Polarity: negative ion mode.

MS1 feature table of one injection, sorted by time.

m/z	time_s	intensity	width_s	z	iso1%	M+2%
310.931	2580	1.4e3	32	-	-	-
495.260	2583	6.6e3	16	-	-	-
519.244	2583	5.5e3	16	-	-	-
162.954	2583	4.6e3	248	-	-	-
527.249	2583	2.9e3	13	-	-	-
607.237	2583	2.9e3	11	-	-	-
790.357	2583	2.1e3	11	-	-	-
1454.611	2585	7.5e3	24	3	277	-
835.358	2587	3.3e3	1084	-	-	-
1462.606	2587	3.0e3	28	-	-	-
1042.643	2587	2.6e3	19	-	-	-
649.368	2587	2.3e3	1109	-	-	-
1470.947	2589	4.4e3	33	-	-	-
1470.616	2591	4.2e3	24	-	-	-
865.300	2591	3.7e3	1115	-	-	-
1148.701	2591	3.7e3	1121	-	-	-
437.666	2591	3.3e3	147	-	-	-
573.347	2591	1.7e3	21	-	-	-
316.947	2591	1.6e3	44	-	-	-
593.052	2591	1.2e3	16	-	-	-
1049.292	2593	4.4e3	177	-	-	-
571.073	2593	1.7e3	236	-	-	-
329.699	2596	2.3e3	1092	-	-	-
1469.940	2598	1.8e3	17	3	193	-
160.957	2602	7.7e3	78	-	-	-
573.291	2602	6.0e3	12	-	-	-
1041.642	2602	4.0e3	276	-	-	-
1135.663	2602	3.1e3	792	-	-	-
834.362	2602	2.2e3	110	-	-	-
248.960	2602	1.2e3	64	-	-	-
728.387	2604	2.7e3	1092	-	-	-
719.196	2604	1.7e3	796	-	-	-
631.296	2606	6.1e3	13	1	31	-
242.943	2606	1.3e3	20	-	-	-
697.214	2608	5.4e3	1124	-	-	-
967.511	2610	3.7e3	11	-	-	-
1052.294	2613	1.3e3	19	-	-	-
220.959	2617	1.8e4	1715	-	-	-
222.956	2617	3.2e3	647	-	-	-
1137.664	2620	1.4e3	571	-	-	-
705.278	2622	1.7e3	12	-	-	-
310.931	2622	1.4e3	26	-	-	-
661.405	2624	4.0e3	1096	-	-	-
877.335	2627	6.0e3	1124	-	-	-
1275.623	2627	3.9e3	10	1	75	-
675.324	2627	2.2e3	17	-	-	-
1011.302	2627	1.2e3	17	-	-	-
207.060	2632	6.3e3	160	-	-	-
663.194	2632	2.6e3	12	-	-	-
568.073	2637	7.6e3	1118	-	-	-
242.944	2637	1.5e3	409	-	-	-
160.957	2639	6.9e3	125	-	-	-
615.266	2639	2.0e3	25	-	-	-
507.245	2639	1.2e3	20	-	-	-
463.219	2639	1.2e3	15	-	-	-
719.351	2644	2.7e3	15	-	-	-
529.266	2657	1.2e3	10	-	-	-
727.384	2662	7.2e3	1124	-	-	-
495.260	2668	7.5e3	18	1	29	-
207.060	2668	5.9e3	21	-	-	-
607.238	2668	3.6e3	18	1	34	-
221.963	2670	1.8e3	598	-	-	-
759.220	2670	1.3e3	18	-	-	-
717.328	2673	3.0e3	10	2	70	-
1389.656	2673	2.0e3	11	1	56	-
485.240	2675	3.4e3	16	-	-	-
441.250	2675	1.4e3	16	-	-	-
701.304	2681	2.1e3	11	-	-	-
357.192	2689	1.7e3	13	-	-	-
1135.464	2691	4.6e3	13	1	46	21
719.351	2691	1.6e3	22	-	-	-
571.277	2694	5.7e3	16	1	34	-
637.249	2694	3.6e3	14	1	42	-
1009.453	2694	2.7e3	11	-	-	-
307.634	2694	1.3e3	14	-	-	-
977.536	2700	3.4e3	13	1	46	-
495.200	2700	1.6e3	27	-	-	-
485.240	2702	1.1e4	16	1	25	-
441.250	2702	5.5e3	16	1	22	-
553.228	2702	3.0e3	16	-	-	-
979.551	2702	2.3e3	11	-	-	-
705.210	2702	1.5e3	14	-	-	-
973.541	2705	1.5e3	13	-	-	-
1257.618	2707	5.7e3	13	1	62	-
761.326	2707	1.9e3	16	-	-	-
571.240	2716	3.4e3	16	-	-	-
695.333	2721	1.6e3	11	-	-	-
623.242	2721	1.5e3	19	-	-	-
248.961	2721	1.2e3	127	-	-	-
718.336	2724	1.5e4	11	2	61	-
1391.674	2724	9.9e3	11	1	77	-
1345.664	2724	3.4e3	11	1	82	-
484.078	2724	3.1e3	790	-	-	-
752.330	2724	3.1e3	11	-	-	-
174.052	2724	1.9e3	218	-	-	-
805.318	2724	1.6e3	11	-	-	-
806.317	2724	1.6e3	11	-	-	-
276.921	2727	1.5e3	775	-	-	-
435.188	2729	6.4e3	17	1	20	-
356.934	2735	2.6e3	450	-	-	-
717.299	2735	1.9e3	14	1	39	-
348.920	2738	3.9e3	801	1	18	-
592.052	2738	3.3e3	803	-	-	-
322.123	2738	1.4e3	780	-	-	-
1153.532	2749	8.7e3	11	1	51	20
357.192	2754	6.6e3	16	1	15	-
613.251	2754	2.5e3	16	1	34	-
401.182	2754	1.9e3	16	-	-	-
469.170	2754	1.5e3	13	-	-	-
621.152	2754	1.5e3	13	-	-	-
1049.520	2757	1.5e3	11	-	-	-
1259.634	2759	5.7e3	13	1	70	32
1138.531	2762	1.3e3	16	-	-	-
659.293	2773	6.4e3	13	1	34	9
1021.490	2773	4.8e3	13	1	53	-
483.224	2773	1.7e3	11	-	-	-
623.240	2773	1.2e3	19	-	-	-
615.303	2773	1.2e3	16	-	-	-
160.957	2776	6.4e3	123	-	-	-
527.251	2776	2.6e3	16	-	-	-
569.225	2776	1.8e3	19	-	-	-
1019.546	2778	2.1e3	13	1	66	-
687.579	2778	1.7e3	337	-	-	-
222.765	2778	1.3e3	180	-	-	-
590.055	2784	5.0e3	1735	-	-	-
1017.532	2784	2.2e3	11	-	-	-
569.076	2784	1.9e3	1088	-	-	-
286.950	2789	1.2e4	1127	-	-	-
641.252	2792	2.6e3	19	1	38	-
219.966	2795	2.4e3	452	-	-	-
384.079	2795	1.3e3	450	-	-	-
422.925	2803	1.3e3	627	-	-	-
1195.618	2805	1.5e3	11	-	-	-
1133.504	2811	1.4e3	50	1	50	-
1065.516	2816	1.1e4	50	1	57	21
546.226	2816	1.5e3	11	-	-	-
524.244	2819	1.0e4	14	1	26	-
350.917	2819	2.8e3	798	-	-	-
528.902	2819	1.2e3	151	-	-	-
1093.512	2822	3.9e3	28	1	57	22
1051.539	2822	1.3e3	11	-	-	-
805.462	2830	1.3e4	12	1	42	-
873.450	2830	1.4e3	12	-	-	-
407.266	2830	1.3e3	14	-	-	-
417.094	2839	2.5e3	796	-	-	-
1455.297	2842	1.4e3	47	-	-	-
685.242	2847	2.7e3	19	1	35	-
639.236	2847	2.6e3	25	1	40	-
641.253	2850	1.2e3	17	-	-	-
222.765	2861	1.3e3	405	-	-	-
174.956	2867	1.2e3	42	-	-	-
951.520	2869	3.2e3	14	1	44	-
719.295	2878	1.4e3	17	-	-	-
1095.528	2881	1.9e3	11	1	49	-
174.956	2881	1.2e3	12	-	-	-
513.272	2887	1.3e3	14	-	-	-
442.926	2892	1.6e3	788	-	-	-
1178.436	2892	1.4e3	631	-	-	-
951.520	2901	2.9e3	11	-	-	-
438.932	2909	2.7e3	792	-	-	-
591.059	2912	1.5e3	790	-	-	-
613.251	2914	2.0e3	16	-	-	-
673.418	2917	2.3e3	11	-	-	-
522.248	2925	5.7e3	14	1	26	-
845.458	2931	2.1e3	14	-	-	-
354.937	2934	3.8e3	799	-	-	-
280.983	2942	1.4e3	30	-	-	-
669.387	2945	1.2e3	11	-	-	-
1241.586	2948	2.5e3	13	1	43	-
1195.580	2950	5.2e3	13	1	56	18
479.206	2950	2.2e3	30	-	-	-
559.019	2956	1.8e3	18	-	-	-
688.160	2956	1.6e3	16	-	-	-
493.028	2956	1.4e3	16	1	51	-
513.014	2956	1.3e3	16	-	-	-
339.049	2958	4.9e3	18	1	19	-
620.172	2958	4.1e3	18	1	34	-
385.055	2958	3.5e3	18	-	-	-
491.031	2958	2.7e3	16	-	-	-
135.531	2958	2.6e3	18	-	-	-
407.037	2958	1.3e3	16	-	-	-
290.944	2961	1.5e3	792	-	-	-
530.899	2980	1.4e3	738	-	-	-
1136.666	2983	1.6e3	767	-	-	-
160.957	2985	6.8e3	213	1	8	-
329.234	2994	1.4e3	31	-	-	-
522.248	3002	1.7e3	11	-	-	-
469.245	3002	1.4e3	17	-	-	-
174.052	3014	1.8e3	215	-	-	-
271.061	3025	7.7e3	20	1	20	-
546.049	3025	1.3e3	605	-	-	-
668.254	3028	2.3e3	798	-	-	-
599.272	3028	1.7e3	17	-	-	-
242.944	3040	1.2e3	364	-	-	-
610.301	3045	2.2e3	14	-	-	-
327.218	3045	1.4e3	11	-	-	-
242.176	3062	1.0e4	16	1	16	-
310.164	3062	2.2e3	20	-	-	-
591.287	3062	1.3e3	11	-	-	-
174.052	3068	1.8e3	101	-	-	-
